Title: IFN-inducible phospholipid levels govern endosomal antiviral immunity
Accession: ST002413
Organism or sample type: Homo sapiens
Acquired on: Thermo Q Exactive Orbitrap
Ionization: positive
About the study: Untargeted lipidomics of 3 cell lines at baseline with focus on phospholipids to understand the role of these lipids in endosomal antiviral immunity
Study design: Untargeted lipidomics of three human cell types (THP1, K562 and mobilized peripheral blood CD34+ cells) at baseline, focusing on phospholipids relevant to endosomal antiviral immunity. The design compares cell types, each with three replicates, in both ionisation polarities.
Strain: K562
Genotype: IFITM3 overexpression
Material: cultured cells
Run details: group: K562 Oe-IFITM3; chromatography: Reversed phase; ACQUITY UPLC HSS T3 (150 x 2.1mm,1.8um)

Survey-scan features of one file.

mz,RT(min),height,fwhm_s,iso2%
228.1597,3.78,7.2e3,157,-
169.1641,3.78,6.9e3,22,-
306.2043,3.78,6.8e3,102,-
208.1335,3.78,6.0e3,27,-
352.1529,3.79,5.0e4,6,-
431.0856,3.79,4.7e4,7,-
395.3118,3.79,2.5e4,8,-
155.1483,3.79,1.7e4,40,-
369.0851,3.79,1.1e4,4,-
447.0599,3.79,8.4e3,4,-
164.1436,3.79,6.8e3,157,-
141.1332,3.81,1.2e4,13,-
241.1226,3.82,1.7e4,262,-
184.0570,3.84,6.4e3,35,-
262.9071,3.85,1.8e4,63,-
278.9314,3.85,9.5e3,70,-
568.3868,3.85,7.0e3,6,-
154.0976,3.87,6.1e3,35,-
179.9947,3.87,6.1e3,15,-
164.9302,3.88,7.2e4,148,-
142.9482,3.88,4.5e4,126,-
474.2983,3.88,1.9e4,4,-
155.1481,3.88,1.7e4,24,-
218.1907,3.88,7.6e3,127,-
237.2215,3.88,6.2e3,7,-
387.1931,3.90,7.7e4,5,-
384.7723,3.90,1.4e4,4,-
359.3269,3.90,1.2e4,4,-
488.3141,3.90,1.1e4,4,-
284.8890,3.91,1.1e4,59,-
256.9606,3.91,1.0e4,77,-
343.1317,3.91,9.9e3,15,-
520.3327,3.91,5.8e3,36,-
221.1175,3.93,6.7e3,9,-
181.0650,3.94,3.8e4,331,-
261.1205,3.94,7.0e3,22,-
156.0788,3.94,6.4e3,9,-
257.2669,3.94,6.4e3,19,-
628.9583,3.94,6.2e3,9,-
202.0004,3.94,6.2e3,22,-
